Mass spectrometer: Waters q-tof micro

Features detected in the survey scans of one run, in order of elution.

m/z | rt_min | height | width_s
745.551 | 4.52 | 4.0e3 | 4
703.578 | 4.52 | 2.9e3 | 3
887.625 | 4.52 | 1.8e3 | 2
506.494 | 4.52 | 5.7e3 | 2
704.563 | 4.52 | 5.3e3 | 3
757.589 | 4.52 | 1.9e3 | 3
786.517 | 4.52 | 1.6e3 | 3
788.535 | 4.53 | 1.0e4 | 5
776.591 | 4.53 | 5.0e3 | 4
804.623 | 4.53 | 3.3e3 | 2
507.496 | 4.53 | 2.1e3 | 2
609.528 | 4.53 | 1.7e3 | 2
625.521 | 4.53 | 6.0e3 | 3
810.522 | 4.53 | 3.0e3 | 5
756.591 | 4.53 | 3.7e3 | 2
603.535 | 4.53 | 2.1e3 | 2
591.536 | 4.54 | 6.2e3 | 2
730.510 | 4.54 | 2.1e3 | 3
731.606 | 4.54 | 2.1e3 | 2
812.534 | 4.54 | 2.0e3 | 5
789.534 | 4.54 | 4.6e3 | 2
736.528 | 4.54 | 2.4e3 | 5
691.529 | 4.54 | 1.9e3 | 2
840.573 | 4.54 | 1.8e3 | 5
755.543 | 4.55 | 4.8e3 | 4
730.525 | 4.55 | 2.8e3 | 3
862.546 | 4.55 | 1.4e3 | 2
842.610 | 4.55 | 3.0e3 | 2
804.588 | 4.55 | 4.3e3 | 3
736.587 | 4.55 | 1.8e3 | 2
690.502 | 4.56 | 2.0e3 | 2
840.559 | 4.56 | 1.3e3 | 5
915.599 | 4.56 | 1.1e4 | 3
768.869 | 4.56 | 7.3e3 | 1
842.601 | 4.56 | 2.5e3 | 2
665.465 | 4.56 | 1.6e3 | 4
932.628 | 4.57 | 6.6e3 | 3
704.530 | 4.57 | 2.5e3 | 2
937.584 | 4.57 | 2.2e3 | 3
815.552 | 4.57 | 2.1e3 | 1
858.610 | 4.57 | 1.8e3 | 2
769.034 | 4.57 | 1.8e3 | 2
807.559 | 4.57 | 4.9e3 | 3
804.597 | 4.57 | 2.3e3 | 1
762.595 | 4.57 | 1.7e3 | 3
730.581 | 4.57 | 1.4e3 | 2
824.603 | 4.57 | 1.3e3 | 2
538.521 | 4.58 | 3.6e3 | 3
814.537 | 4.58 | 2.8e3 | 2
882.602 | 4.58 | 2.3e3 | 2
831.703 | 4.58 | 1.9e3 | 1
900.576 | 4.58 | 1.6e3 | 3
718.838 | 4.58 | 3.9e3 | 1
844.590 | 4.58 | 3.6e3 | 3
809.577 | 4.58 | 2.1e3 | 4
719.009 | 4.58 | 1.5e3 | 1
756.533 | 4.59 | 4.8e3 | 2
814.550 | 4.59 | 3.9e3 | 4
731.603 | 4.59 | 3.4e3 | 3
756.568 | 4.59 | 2.6e3 | 1
718.821 | 4.59 | 1.5e3 | 2
738.539 | 4.59 | 2.0e3 | 1
540.536 | 4.59 | 7.4e3 | 2
788.548 | 4.59 | 5.4e3 | 1
848.561 | 4.59 | 4.2e3 | 3
764.533 | 4.59 | 3.7e3 | 2
911.562 | 4.59 | 3.3e3 | 3
872.555 | 4.59 | 2.3e3 | 2
810.887 | 4.59 | 1.5e3 | 3
874.565 | 4.60 | 1.6e3 | 4
575.505 | 4.60 | 1.4e3 | 3
906.609 | 4.60 | 9.2e3 | 2
788.499 | 4.60 | 2.0e3 | 1
765.561 | 4.60 | 1.4e3 | 4
755.560 | 4.61 | 2.1e3 | 2
522.597 | 4.61 | 1.8e3 | 2
912.656 | 4.61 | 1.7e3 | 1
814.615 | 4.61 | 5.4e3 | 3
690.512 | 4.61 | 2.7e3 | 3
790.526 | 4.61 | 1.8e3 | 2
510.300 | 4.62 | 8.1e3 | 3
717.527 | 4.62 | 3.5e3 | 1
628.544 | 4.62 | 1.8e3 | 5
635.539 | 4.62 | 1.5e3 | 4
387.290 | 4.62 | 5.5e3 | 3
728.544 | 4.62 | 3.6e3 | 3
874.632 | 4.62 | 2.1e3 | 2
823.632 | 4.62 | 1.5e3 | 1
388.290 | 4.62 | 1.4e3 | 3
819.596 | 4.62 | 5.8e3 | 2
771.565 | 4.62 | 2.1e3 | 2
840.624 | 4.63 | 2.7e3 | 2
511.298 | 4.63 | 2.3e3 | 2
628.533 | 4.63 | 1.9e3 | 5
789.509 | 4.63 | 1.5e3 | 3
807.578 | 4.63 | 6.0e3 | 2
764.512 | 4.63 | 1.8e3 | 2
762.474 | 4.63 | 2.5e3 | 3
797.604 | 4.63 | 1.8e3 | 4
313.277 | 4.63 | 1.5e3 | 1
